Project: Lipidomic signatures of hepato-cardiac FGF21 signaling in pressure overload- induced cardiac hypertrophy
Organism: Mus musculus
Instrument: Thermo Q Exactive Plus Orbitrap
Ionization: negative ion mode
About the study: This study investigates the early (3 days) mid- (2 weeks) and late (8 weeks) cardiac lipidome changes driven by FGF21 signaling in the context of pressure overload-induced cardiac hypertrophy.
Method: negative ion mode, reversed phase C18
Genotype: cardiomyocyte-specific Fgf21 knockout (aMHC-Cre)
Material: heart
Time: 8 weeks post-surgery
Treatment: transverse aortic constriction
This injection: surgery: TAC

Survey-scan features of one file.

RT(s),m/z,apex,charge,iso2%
1132,327.1918,1.2e5,-,-
1132,1044.8575,1.1e5,1,-
1132,411.0946,6.4e4,-,-
1132,575.0531,6.4e4,-,-
1133,763.6044,3.5e5,-,-
1133,625.0501,6.9e4,-,-
1133,485.0248,6.4e4,-,-
1133,729.6162,2.9e5,-,-
1134,467.0339,6.2e4,-,-
1134,726.6457,6.0e4,-,-
1135,459.0480,7.5e4,-,-
1135,709.6476,6.9e4,-,-
1135,509.0442,6.9e4,-,-
1135,183.0077,6.5e4,-,-
1136,647.0532,6.6e4,-,-
1136,210.8480,1.9e5,-,-
1136,176.8584,1.6e5,-,-
1136,230.9883,7.6e4,-,-
1136,591.0477,6.5e4,-,-
1136,505.0119,6.1e4,-,-
1137,193.0974,6.6e4,-,-
1137,637.0329,6.1e4,-,-
1138,212.1034,1.3e5,-,-
1138,273.0169,1.1e5,-,-
1138,197.0023,1.1e5,-,-
1138,395.0353,1.0e5,-,-
1138,367.0043,1.0e5,-,-
1138,219.0045,9.7e4,-,-
1138,445.0322,9.1e4,-,-
1138,207.1132,9.0e4,-,-
1138,337.0299,8.3e4,-,-
1138,300.1569,8.1e4,-,-
1138,206.9879,8.1e4,-,-
1138,365.0247,7.8e4,-,-
1138,559.0411,7.6e4,-,-
1138,429.0370,7.5e4,-,-
1138,215.1032,7.4e4,-,-
1138,539.0350,7.2e4,-,-
1138,609.0385,7.1e4,-,-
1138,491.0174,7.0e4,-,-
1138,449.0072,6.6e4,-,-
1138,575.0357,6.4e4,-,-
1138,489.0383,6.1e4,-,-
1139,187.9409,4.0e5,-,-
1139,243.0773,2.9e5,-,-
1139,317.0070,2.0e5,-,-
1139,285.0007,2.0e5,-,-
1139,349.0136,1.8e5,-,-
1139,286.1413,1.8e5,-,-
1139,235.0033,1.6e5,-,-
1139,331.0231,1.6e5,-,-
1139,299.0164,1.6e5,-,-
1139,381.0201,1.6e5,-,-
1139,399.0105,1.4e5,-,-
1139,363.0296,1.3e5,-,-
1139,252.9941,1.2e5,-,-
1139,463.0228,1.2e5,-,-
1139,192.9885,1.2e5,-,-
1139,413.0262,1.2e5,-,-
1139,212.9974,1.0e5,-,-
1139,230.1031,9.8e4,-,-
1139,495.0291,9.3e4,-,-
1139,243.1350,9.0e4,-,-
1139,431.0165,8.9e4,-,-
1139,409.0149,8.7e4,-,-
1139,207.0043,8.6e4,-,-
1139,345.0385,8.5e4,-,-
1139,152.9957,8.5e4,-,-
1139,224.9982,8.5e4,-,-
1139,195.0066,8.4e4,-,-
1139,541.0508,8.2e4,-,-
1139,171.0065,8.2e4,-,-
1139,257.0053,8.1e4,-,-
1139,313.0322,7.8e4,-,-
1139,513.0191,7.8e4,-,-
1139,477.0380,7.8e4,-,-
1139,481.0130,7.7e4,-,-
1139,321.0182,7.6e4,-,-
1139,443.0166,7.6e4,-,-
1139,377.0090,7.4e4,-,-
1139,271.0212,7.4e4,-,-
1139,169.0071,7.2e4,-,-
1139,180.9908,7.1e4,-,-
1139,523.0232,7.0e4,-,-
1139,210.1241,7.0e4,-,-
1139,657.0569,6.9e4,-,-
1139,173.0445,6.9e4,-,-
1139,541.0310,6.8e4,-,-
1139,587.0358,6.7e4,-,-
1139,531.0473,6.6e4,-,-
1139,377.0449,6.4e4,-,-
1139,417.0008,6.4e4,-,-
1139,505.0331,6.4e4,-,-
1139,207.0078,6.4e4,-,-
1139,673.0517,6.4e4,-,-
1139,411.0101,6.4e4,-,-
1139,267.0064,6.4e4,-,-
1139,427.0414,6.1e4,-,-
1139,223.0194,6.1e4,-,-
1139,557.0256,6.1e4,-,-
1139,248.9218,6.0e4,-,-
1139,184.0970,3.0e5,-,-
1139,258.1098,2.1e5,-,-
1139,197.8514,2.1e5,-,-
1139,267.0100,2.0e5,-,-
1139,190.0865,2.0e5,-,-
1139,188.9807,1.7e5,-,-
1139,186.9978,1.6e5,-,-
1139,220.9874,1.5e5,-,-
1139,200.1033,1.4e5,-,-
1139,265.1198,1.4e5,-,-
1139,209.0925,1.4e5,-,-
1139,241.0103,1.4e5,-,-
1139,272.1257,1.4e5,-,-
1139,249.0191,1.3e5,-,-
1139,202.9966,1.1e5,-,-
1139,229.1190,1.1e5,-,-
1139,194.9880,1.1e5,-,-
1139,176.9972,1.0e5,-,-
1139,162.9976,9.9e4,-,-
1139,200.9972,9.6e4,-,-
1139,334.9982,8.4e4,-,-
1139,154.9914,8.0e4,-,-
1139,231.0871,7.9e4,-,-
1139,281.0257,7.8e4,-,-
1139,228.1350,7.7e4,-,-
1139,237.0913,7.6e4,-,-
1139,220.1086,7.5e4,-,-
1139,183.1129,7.4e4,-,-
1139,245.0043,7.4e4,-,-
1139,255.0262,7.0e4,-,-
1139,170.0812,6.9e4,-,-
1139,174.9978,6.9e4,-,-
1139,166.0498,6.6e4,-,-
1139,361.0139,6.3e4,-,-
1139,269.0021,6.2e4,-,-
1139,164.9957,6.1e4,-,-
1139,163.0001,6.1e4,-,-
1139,247.0034,6.1e4,-,-
1140,174.0761,2.5e5,-,-
1140,170.8322,2.5e5,-,-
1140,195.8544,1.8e5,-,-
1140,158.9106,1.7e5,-,-
1140,169.8762,1.6e5,-,-
1140,167.8765,1.4e5,-,-
1140,206.9720,1.4e5,-,-
1140,160.9103,1.4e5,-,-
1140,172.8292,1.2e5,-,-
1140,201.0873,1.1e5,-,-
1140,209.0036,9.7e4,-,-
1140,404.1053,9.5e4,-,-
1140,211.1082,9.0e4,-,-
1140,216.0872,7.7e4,-,-
1140,227.1034,7.5e4,-,-
1140,199.8486,6.9e4,-,-
1140,221.0242,6.7e4,-,-
1140,175.0502,6.5e4,-,-
1141,281.1623,1.7e5,-,-
1141,223.1084,1.1e5,-,-
1141,255.1352,9.4e4,-,-
1141,224.1036,9.3e4,-,-
1141,172.0605,8.3e4,-,-
1141,226.1193,8.1e4,-,-
1141,249.9782,7.7e4,-,-
1141,240.1353,6.6e4,-,-
1141,197.0924,6.4e4,-,-
1141,859.5887,2.3e5,1,21
1141,227.1398,1.7e5,-,-
1141,199.1081,1.7e5,-,-
1141,251.1402,1.4e5,-,-
1141,241.1193,1.3e5,-,-
1141,206.1292,1.3e5,-,-
1141,249.1245,1.1e5,-,-
1141,225.1240,9.4e4,-,-
1141,295.1780,8.8e4,-,-
1141,165.0658,8.6e4,-,-
1141,239.1400,7.5e4,-,-
1141,240.0989,7.4e4,-,-
1141,341.1096,6.9e4,-,-
1141,306.1829,6.8e4,-,-
1141,250.1198,6.6e4,-,-
1141,294.1830,6.3e4,-,-
1142,213.1239,1.6e5,-,-
1142,247.1088,1.5e5,-,-
1142,188.0919,1.4e5,-,-
1142,267.1354,1.3e5,-,-
1142,169.0972,1.2e5,-,-
1142,182.0925,1.2e5,-,-
1142,225.0877,1.1e5,-,-
1142,280.1671,9.7e4,-,-
1142,242.1145,9.1e4,-,-
1142,234.1246,8.7e4,-,-
1142,395.2461,8.5e4,-,-
1142,269.1511,8.4e4,-,-
1142,246.1248,8.4e4,-,-
1142,264.1357,8.2e4,-,-
1142,296.1257,7.7e4,-,-
1142,238.1195,7.6e4,-,-
1142,153.0657,7.1e4,-,-
1142,173.0921,6.4e4,-,-
1142,239.0145,6.3e4,-,-
1143,248.9605,1.3e5,-,-
1143,316.9484,9.0e4,-,-
1143,237.1243,8.3e4,-,-
1143,185.0922,6.9e4,-,-
1143,233.1293,6.4e4,-,-
1144,158.8919,3.4e5,-,-
1145,236.9299,2.8e5,-,-
1145,160.9726,8.9e4,-,-
1146,159.9744,3.1e5,-,-
1146,233.9303,1.7e5,-,-
1146,156.9798,1.3e5,-,-
1146,235.9304,1.0e5,-,-
1146,546.1220,7.0e4,-,-
1147,234.9292,1.7e5,-,-
1147,230.9312,1.7e5,-,-
1147,238.9320,1.1e5,-,-
1147,368.9995,9.7e4,-,-
1147,232.9294,9.5e4,-,-
1147,159.9775,9.1e4,-,-
1148,291.0446,6.0e4,-,-
1149,158.8849,4.2e5,-,-
1149,397.8893,8.3e4,-,-
1149,185.9101,6.9e4,-,-
1151,381.9446,7.7e4,-,-
1151,356.9147,9.1e4,-,-
1152,216.8789,2.9e5,-,-
1153,340.9405,1.6e5,1,-
1153,222.8402,1.0e5,-,-
1153,221.9857,6.5e4,-,-
1153,312.8866,8.8e4,-,-
1155,243.9528,1.6e5,-,-
1161,219.8779,3.4e5,-,-
1161,159.8836,4.1e5,-,-
1161,218.8772,1.9e5,-,-
1163,219.8779,3.3e5,-,-
1163,158.0810,2.6e5,-,-
1164,160.8856,2.0e5,-,-
1169,158.0810,2.8e5,-,-
1169,178.8576,8.5e4,-,-
1171,158.8848,4.0e5,-,-
1171,189.8879,4.0e5,-,-
1172,202.9387,3.1e5,-,-
1173,186.8869,3.4e5,-,-
1178,186.8870,3.5e5,-,-
1178,158.0810,2.7e5,-,-
1180,326.1880,1.6e5,-,-
1180,178.8577,1.3e5,-,-
1181,874.5614,8.8e4,-,-
1182,186.8869,3.9e5,-,-
1182,158.8848,3.6e5,-,-
1183,189.8879,3.7e5,-,-
1184,330.8575,2.4e5,-,-
1186,176.8582,6.5e4,-,-
1186,218.8772,1.7e5,-,-
1187,210.8478,7.6e4,-,-
1189,159.8836,3.4e5,-,-
1192,198.8635,2.3e5,-,-
1194,176.8582,6.3e4,-,-
1197,202.8563,1.2e5,-,-
